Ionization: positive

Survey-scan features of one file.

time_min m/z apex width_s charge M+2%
15.77 670.637 3.1e1 4 - -
15.77 537.526 2.2e1 5 - -
15.77 142.995 2.0e1 10 - -
15.77 572.528 1.7e1 4 - -
15.78 634.632 4.4e1 9 - -
15.78 638.660 4.3e1 5 - -
15.78 551.555 3.1e1 4 - -
15.78 600.547 2.6e1 6 - -
15.78 731.633 7.1e0 5 - -
15.79 512.526 2.7e1 6 - -
15.79 609.634 2.7e1 6 - -
15.79 145.960 2.5e1 8 - -
15.79 563.549 2.4e1 8 - -
15.79 734.753 1.3e1 7 - -
15.80 223.994 3.8e1 2 - -
15.80 621.636 3.1e1 4 - -
15.80 384.361 2.5e1 7 - -
15.80 470.487 2.4e1 5 - -
15.80 525.520 2.3e1 4 - -
15.80 625.645 1.8e1 4 - -
15.80 507.476 1.2e1 5 - -
15.80 557.516 1.1e1 5 - -
15.80 582.594 3.7e1 6 - -
15.80 662.669 3.4e1 5 - -
15.80 610.640 3.3e1 5 - -
15.80 182.201 1.9e1 8 - -
15.80 407.350 1.5e1 7 - -
15.80 657.612 1.4e1 4 - -
15.80 601.560 1.2e1 5 - -
15.80 241.888 1.1e1 4 - -
15.81 597.600 2.0e1 4 - -
15.81 587.539 1.6e1 4 - -
15.81 354.214 1.2e1 6 - -
15.81 466.433 9.1e0 3 - -
15.82 551.547 3.4e1 3 - -
15.82 674.668 3.0e1 9 - -
15.82 535.516 1.9e1 4 - -
15.82 673.642 1.5e1 4 - -
15.82 716.700 1.4e1 5 - -
15.82 771.182 5.1e0 6 - -
15.83 675.689 2.1e1 5 - -
15.83 656.612 1.6e1 5 - -
15.83 157.092 1.2e1 3 - -
15.84 562.539 4.5e1 6 - -
15.84 581.587 4.1e1 5 - -
15.84 651.659 3.0e1 6 - -
15.84 186.992 2.9e1 6 - -
15.84 284.918 2.5e1 6 - -
15.84 494.479 2.3e1 6 - -
15.84 523.511 2.2e1 3 - -
15.84 684.642 1.7e1 3 - -
15.84 165.996 1.7e1 9 - -
15.84 655.596 1.4e1 3 - -
15.85 522.520 3.6e1 5 - -
15.85 629.581 2.1e1 9 - -
15.86 664.678 2.9e1 4 - -
15.86 498.518 2.8e1 7 - -
15.86 482.471 2.6e1 7 - -
15.86 584.617 2.3e1 5 - -
15.86 561.530 2.2e1 5 - -
15.86 718.741 2.0e1 3 - -
15.86 700.674 1.8e1 6 - -
15.86 658.518 8.1e0 4 - -
15.86 604.595 4.6e1 5 - -
15.86 586.533 2.4e1 4 - -
15.86 541.567 2.1e1 12 - -
15.86 670.647 1.9e1 3 - -
15.87 579.576 3.7e1 7 - -
15.87 136.026 1.2e1 5 - -
15.88 622.634 4.4e1 3 - -
15.88 556.589 2.1e1 5 - -
15.88 673.635 2.0e1 4 - -
15.88 572.522 1.9e1 6 - -
15.88 110.024 1.9e1 14 - -
15.89 182.971 4.2e1 3 - -
15.89 660.649 3.6e1 12 1 -
15.89 678.697 2.6e1 7 - -
15.89 542.576 2.1e1 7 - -
15.89 645.612 1.8e1 2 - -
15.89 458.469 7.7e0 4 - -
15.90 534.504 2.9e1 5 - -
15.90 581.584 2.7e1 4 - -
15.90 611.641 1.9e1 5 - -
15.90 102.091 1.6e1 9 - -
15.90 640.693 1.2e1 4 - -
15.90 438.401 1.0e1 4 - -
15.90 124.096 9.1e0 5 - -
15.91 574.533 3.3e1 4 - -
15.91 672.654 2.3e1 5 - -
15.91 492.477 1.1e1 7 - -
15.91 510.517 4.4e1 4 - -
15.91 581.600 3.8e1 4 - -
15.91 224.000 3.3e1 7 - -
15.91 508.495 2.8e1 4 - -
15.91 546.521 2.7e1 3 - -
15.92 540.557 4.5e1 6 - -
15.92 536.521 3.9e1 4 - -
15.92 633.626 2.7e1 7 - -
15.92 658.652 2.7e1 2 - -
15.92 617.593 2.6e1 6 - -
